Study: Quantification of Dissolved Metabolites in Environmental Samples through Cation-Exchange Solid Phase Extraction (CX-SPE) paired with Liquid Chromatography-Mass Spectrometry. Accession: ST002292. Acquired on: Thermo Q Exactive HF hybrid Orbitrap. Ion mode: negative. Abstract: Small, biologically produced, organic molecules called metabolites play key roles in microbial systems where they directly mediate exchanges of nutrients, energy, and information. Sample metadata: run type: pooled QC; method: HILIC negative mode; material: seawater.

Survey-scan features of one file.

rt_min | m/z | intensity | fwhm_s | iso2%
21.15 | 161.046 | 2.9e5 | 120 | -
21.15 | 116.024 | 2.8e5 | 65 | -
21.15 | 202.073 | 2.8e5 | 119 | -
21.15 | 173.047 | 2.7e5 | 121 | -
21.15 | 113.035 | 2.6e5 | 113 | -
21.15 | 133.040 | 2.6e5 | 66 | -
21.15 | 190.073 | 2.5e5 | 64 | -
21.15 | 164.046 | 2.5e5 | 119 | -
21.15 | 172.062 | 2.3e5 | 93 | -
21.15 | 140.046 | 2.2e5 | 113 | -
21.15 | 108.056 | 2.0e5 | 121 | -
21.15 | 94.029 | 1.9e5 | 114 | -
21.15 | 127.051 | 1.9e5 | 120 | -
21.15 | 173.083 | 1.8e5 | 143 | -
21.15 | 120.019 | 1.8e5 | 94 | -
21.15 | 178.062 | 1.7e5 | 68 | -
21.15 | 138.030 | 1.7e5 | 94 | -
21.15 | 134.072 | 1.7e5 | 118 | -
21.15 | 174.067 | 1.7e5 | 64 | -
21.15 | 191.057 | 1.6e5 | 64 | -
21.15 | 205.073 | 1.6e5 | 64 | -
21.15 | 193.073 | 1.5e5 | 64 | -
21.15 | 188.058 | 1.4e5 | 64 | -
21.15 | 135.030 | 1.4e5 | 66 | -
21.15 | 129.030 | 1.4e5 | 159 | -
21.15 | 151.062 | 1.3e5 | 90 | -
21.15 | 154.062 | 1.3e5 | 64 | -
21.15 | 110.024 | 1.2e5 | 77 | -
21.15 | 161.083 | 1.2e5 | 65 | -
21.15 | 204.089 | 1.2e5 | 64 | -
21.15 | 203.094 | 1.2e5 | 93 | -
21.15 | 141.030 | 1.1e5 | 37 | -
21.15 | 84.008 | 1.0e5 | 122 | -
21.15 | 177.042 | 1.0e5 | 51 | -
21.15 | 176.057 | 8.8e4 | 27 | -
21.15 | 162.030 | 8.5e4 | 100 | -
21.15 | 155.036 | 8.3e4 | 8 | -
21.15 | 243.100 | 8.2e4 | 64 | -
21.15 | 147.056 | 7.9e4 | 26 | -
21.15 | 158.072 | 7.6e4 | 64 | -
21.15 | 229.085 | 7.6e4 | 26 | -
21.15 | 93.045 | 7.6e4 | 28 | -
21.15 | 218.068 | 7.4e4 | 26 | -
21.15 | 206.068 | 6.1e4 | 24 | -
21.15 | 112.998 | 5.9e4 | 154 | -
21.15 | 223.074 | 5.8e4 | 65 | -
21.15 | 231.089 | 5.7e4 | 8 | -
21.15 | 96.044 | 5.0e4 | 37 | -
21.15 | 250.948 | 4.4e4 | 77 | -
21.15 | 152.082 | 4.1e4 | 28 | -
21.16 | 166.062 | 2.9e5 | 65 | -
21.16 | 152.046 | 2.9e5 | 100 | -
21.16 | 150.030 | 2.3e5 | 69 | -
21.16 | 135.056 | 2.2e5 | 78 | -
21.16 | 123.019 | 2.1e5 | 95 | -
21.16 | 84.019 | 1.8e5 | 65 | -
21.16 | 200.094 | 1.3e5 | 64 | -
21.16 | 112.039 | 1.2e5 | 119 | -
21.16 | 203.057 | 1.2e5 | 48 | -
21.16 | 135.019 | 1.2e5 | 64 | -
21.16 | 158.035 | 1.2e5 | 26 | -
21.16 | 155.046 | 9.9e4 | 63 | -
21.16 | 168.077 | 9.8e4 | 9 | -
21.16 | 190.062 | 9.2e4 | 37 | -
21.16 | 182.057 | 9.0e4 | 27 | -
21.16 | 207.089 | 8.5e4 | 9 | -
21.16 | 168.041 | 7.8e4 | 27 | -
21.16 | 156.041 | 7.3e4 | 60 | -
21.16 | 253.085 | 6.7e4 | 30 | -
21.16 | 246.100 | 6.2e4 | 10 | -
21.16 | 181.073 | 5.9e4 | 8 | -
21.16 | 96.019 | 5.8e4 | 28 | -
21.16 | 167.046 | 5.5e4 | 69 | -
21.16 | 182.047 | 5.5e4 | 13 | -
21.16 | 195.052 | 4.7e4 | 88 | -
21.16 | 64.006 | 4.4e4 | 9 | -
21.16 | 256.085 | 4.0e4 | 29 | -
21.18 | 109.941 | 7.2e4 | 56 | -
21.18 | 173.035 | 4.4e4 | 39 | -
21.18 | 212.134 | 4.3e4 | 18 | -
21.20 | 222.915 | 8.1e4 | 78 | -
21.21 | 141.066 | 8.4e4 | 77 | -
21.21 | 108.032 | 5.3e4 | 58 | -
21.24 | 61.002 | 1.1e5 | 8 | -
21.24 | 227.058 | 6.9e4 | 122 | -
21.26 | 164.065 | 7.8e4 | 64 | -
21.26 | 112.003 | 6.9e4 | 65 | -
21.26 | 160.070 | 5.9e4 | 26 | -
21.26 | 179.093 | 4.4e4 | 26 | -
21.26 | 108.027 | 4.3e4 | 24 | -
21.26 | 174.042 | 4.3e4 | 8 | -
21.26 | 150.050 | 3.8e4 | 25 | -
21.26 | 235.084 | 3.7e4 | 34 | -
21.26 | 163.026 | 3.7e4 | 8 | -
21.26 | 197.058 | 3.6e4 | 6 | -
21.28 | 126.019 | 6.8e4 | 69 | -
21.29 | 142.040 | 1.1e5 | 90 | -
21.29 | 153.066 | 5.9e4 | 47 | -
21.29 | 157.011 | 5.9e4 | 21 | -
21.29 | 137.071 | 5.2e4 | 64 | -
21.29 | 212.131 | 4.9e4 | 19 | -
21.29 | 158.016 | 4.0e4 | 14 | -
21.29 | 93.020 | 3.9e4 | 41 | -
21.29 | 170.057 | 3.8e4 | 14 | -
21.29 | 174.031 | 3.8e4 | 18 | -
21.29 | 134.055 | 3.6e4 | 35 | -
21.31 | 214.081 | 1.9e5 | 609 | -
21.31 | 67.029 | 1.8e5 | 66 | -
21.31 | 179.057 | 1.6e5 | 64 | -
21.31 | 76.003 | 1.6e5 | 61 | -
21.31 | 268.925 | 1.5e5 | 179 | -
21.31 | 137.046 | 1.1e5 | 70 | -
21.31 | 101.035 | 1.1e5 | 162 | -
21.31 | 92.032 | 1.1e5 | 67 | -
21.31 | 126.030 | 1.1e5 | 70 | -
21.31 | 80.916 | 1.0e5 | 393 | -
21.31 | 147.019 | 9.5e4 | 123 | -
21.31 | 370.864 | 7.8e4 | 53 | -
21.31 | 226.074 | 7.7e4 | 20 | -
21.31 | 218.105 | 6.5e4 | 88 | -
21.31 | 328.880 | 6.4e4 | 24 | -
21.31 | 221.068 | 5.8e4 | 38 | -
21.31 | 155.946 | 5.3e4 | 149 | -
21.31 | 143.046 | 4.6e4 | 49 | -
21.31 | 286.891 | 4.2e4 | 34 | -
21.33 | 61.017 | 7.8e4 | 15 | -
21.33 | 227.499 | 4.7e4 | 35 | -
21.33 | 210.932 | 4.3e4 | 6 | -
21.33 | 376.861 | 3.8e4 | 7 | -
21.34 | 100.039 | 1.8e5 | 244 | -
21.34 | 258.100 | 4.3e4 | 16 | -
21.36 | 118.951 | 4.2e4 | 30 | -
21.36 | 145.040 | 4.1e4 | 67 | -
21.36 | 111.937 | 3.7e4 | 10 | -
21.38 | 114.935 | 9.5e4 | 27 | -
21.38 | 78.958 | 5.0e4 | 133 | -
21.38 | 188.083 | 4.7e4 | 17 | -
21.39 | 209.068 | 5.0e4 | 14 | -
21.39 | 119.048 | 4.8e4 | 31 | -
21.39 | 131.061 | 3.9e4 | 11 | -
21.39 | 207.052 | 3.7e4 | 35 | -
21.39 | 139.070 | 3.7e4 | 10 | -
21.41 | 107.061 | 4.2e4 | 67 | -
21.41 | 229.073 | 3.8e4 | 17 | -
21.43 | 99.055 | 9.7e4 | 69 | -
21.43 | 109.003 | 5.6e4 | 69 | -
21.43 | 180.926 | 4.9e4 | 185 | -
21.43 | 347.887 | 4.7e4 | 35 | -
21.44 | 94.004 | 2.1e5 | 10 | -
21.44 | 96.008 | 1.9e5 | 120 | -
21.44 | 117.020 | 1.4e5 | 27 | -
21.44 | 151.051 | 1.3e5 | 65 | -
21.44 | 164.082 | 1.3e5 | 66 | -
21.44 | 84.027 | 1.1e5 | 76 | -
21.44 | 230.105 | 1.0e5 | 119 | -
21.44 | 128.035 | 8.8e4 | 79 | -
21.44 | 115.014 | 8.5e4 | 19 | -
21.44 | 61.998 | 6.1e4 | 10 | -
21.44 | 230.069 | 5.6e4 | 65 | -
21.44 | 123.067 | 5.5e4 | 80 | -
21.44 | 96.032 | 5.3e4 | 29 | -
21.44 | 259.096 | 4.8e4 | 34 | -
21.44 | 112.014 | 4.7e4 | 108 | -
21.44 | 141.020 | 4.6e4 | 11 | -
21.44 | 124.040 | 4.5e4 | 69 | -
21.44 | 138.941 | 4.4e4 | 8 | -
21.44 | 110.071 | 4.3e4 | 6 | -
21.44 | 103.029 | 3.9e4 | 18 | -
21.44 | 227.105 | 3.7e4 | 10 | -
21.44 | 161.035 | 3.7e4 | 10 | -
21.44 | 143.082 | 3.7e4 | 11 | -
21.46 | 119.044 | 5.3e4 | 74 | -
21.46 | 282.112 | 4.2e4 | 27 | -
21.48 | 98.035 | 1.7e5 | 78 | -
21.48 | 164.057 | 4.8e4 | 23 | -
21.48 | 102.019 | 4.1e4 | 20 | -
21.48 | 134.864 | 4.0e4 | 56 | -
21.49 | 139.051 | 2.0e5 | 87 | -
21.49 | 174.078 | 1.0e5 | 121 | -
21.49 | 200.058 | 1.0e5 | 99 | -
21.49 | 79.029 | 9.8e4 | 11 | -
21.49 | 232.084 | 9.5e4 | 64 | -
21.49 | 310.878 | 8.9e4 | 11 | -
21.49 | 123.030 | 7.0e4 | 19 | -
21.49 | 66.017 | 4.7e4 | 26 | -
21.51 | 165.078 | 1.4e5 | 119 | -
21.51 | 115.050 | 8.0e4 | 32 | -
21.51 | 84.990 | 5.3e4 | 12 | -
21.51 | 139.062 | 4.9e4 | 18 | -
21.51 | 212.017 | 4.9e4 | 21 | -
21.51 | 115.003 | 3.9e4 | 4 | -
21.51 | 122.043 | 3.7e4 | 5 | -
